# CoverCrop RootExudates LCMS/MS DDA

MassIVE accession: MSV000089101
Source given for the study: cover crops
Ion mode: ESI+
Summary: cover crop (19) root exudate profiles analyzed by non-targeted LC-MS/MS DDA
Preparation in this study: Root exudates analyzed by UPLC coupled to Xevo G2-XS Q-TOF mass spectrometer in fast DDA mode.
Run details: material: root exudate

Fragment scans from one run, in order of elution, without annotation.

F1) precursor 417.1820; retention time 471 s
STRONG, over 20%: 289.115. WEAK, up to 20%: 112.058 117.067 144.988 170.064 193.101 237.142 253.144 270.078 290.109 290.126 290.218 291.120 292.157 294.119 325.085 325.209 329.698 334.840 377.133 389.310 390.154.

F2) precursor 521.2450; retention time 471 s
STRONG, over 20%: 216.070 219.106 251.103 296.231 317.172 318.176 327.095 338.314 344.127 353.174 372.026 381.132 392.227 397.210 408.204 440.789 465.322 481.263 487.134 492.253 492.765 503.236.

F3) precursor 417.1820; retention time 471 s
STRONG, over 20%: 289.113. WEAK, up to 20%: 67.053 81.070 147.115 160.083 164.932 179.019 215.038 223.144 239.175 261.118 289.131 290.112 290.127 306.105 334.164 335.133 343.272 354.197 359.221 373.258 375.042.

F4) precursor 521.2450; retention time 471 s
STRONG, over 20%: 120.960 204.086 213.106 229.125 252.110 295.133 327.689 340.166 342.241 362.191 377.268 380.119 393.280 412.334 481.247 481.269 481.307 485.306 492.246 492.733 493.238 512.763.

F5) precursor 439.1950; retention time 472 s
STRONG, over 20%: 97.101 117.068 201.179 211.082 229.083 231.050 258.146 269.131 276.145 287.159 291.225 320.155 330.144 341.285 354.650 376.307 381.180 387.417 388.191 396.251 406.211 439.189.

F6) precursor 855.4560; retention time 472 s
STRONG, over 20%: 855.457. WEAK, up to 20%: 387.193 412.195 511.112 541.032 544.177 568.274 572.420 581.115 595.271 597.057 601.275 624.786 653.692 658.023 669.351 723.398 776.334 798.294 838.458 838.705 846.881.

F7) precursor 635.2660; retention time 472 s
STRONG, over 20%: 329.138 330.147 595.259. WEAK, up to 20%: 140.075 265.123 277.113 281.154 352.182 363.155 429.233 440.893 487.770 488.198 536.270 542.296 553.112 590.331 619.326 623.353.

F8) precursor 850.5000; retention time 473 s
STRONG, over 20%: 133.082 177.117 259.164 313.165 331.174 547.335 796.323 833.476 850.510. WEAK, up to 20%: 175.095 178.119 183.029 288.120 331.138 356.089 383.091 439.178 681.263 741.373 831.881 834.461 842.969.

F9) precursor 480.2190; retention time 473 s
STRONG, over 20%: 104.079 109.070 112.154 135.109 182.047 203.141 220.069 225.121 242.178 243.166 250.144 271.138 316.213 338.163 390.054 408.195 413.202 419.280 439.020 439.201 462.249 469.958.

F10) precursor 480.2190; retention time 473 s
STRONG, over 20%: 130.103 135.120 150.123 184.079 201.112 220.137 222.084 237.177 264.181 271.143 279.101 279.258 288.056 306.141 322.135 323.254 373.315 394.130 411.017 436.277 462.250 467.206.

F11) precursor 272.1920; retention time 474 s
STRONG, over 20%: 81.069 83.084 83.092 93.071 95.086 97.102 107.086 121.096 121.106 135.120 163.153 171.085 180.170 180.182 181.164. WEAK, up to 20%: 79.059 91.062 93.062 105.069 123.118 164.150 173.136.

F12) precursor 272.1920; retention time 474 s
STRONG, over 20%: 81.072 83.085 93.072 95.086 95.092 107.086 121.106 131.087 173.138 180.174 243.219. WEAK, up to 20%: 67.054 79.055 83.090 97.064 100.079 109.098 121.099 128.948 181.160 187.140 209.158.
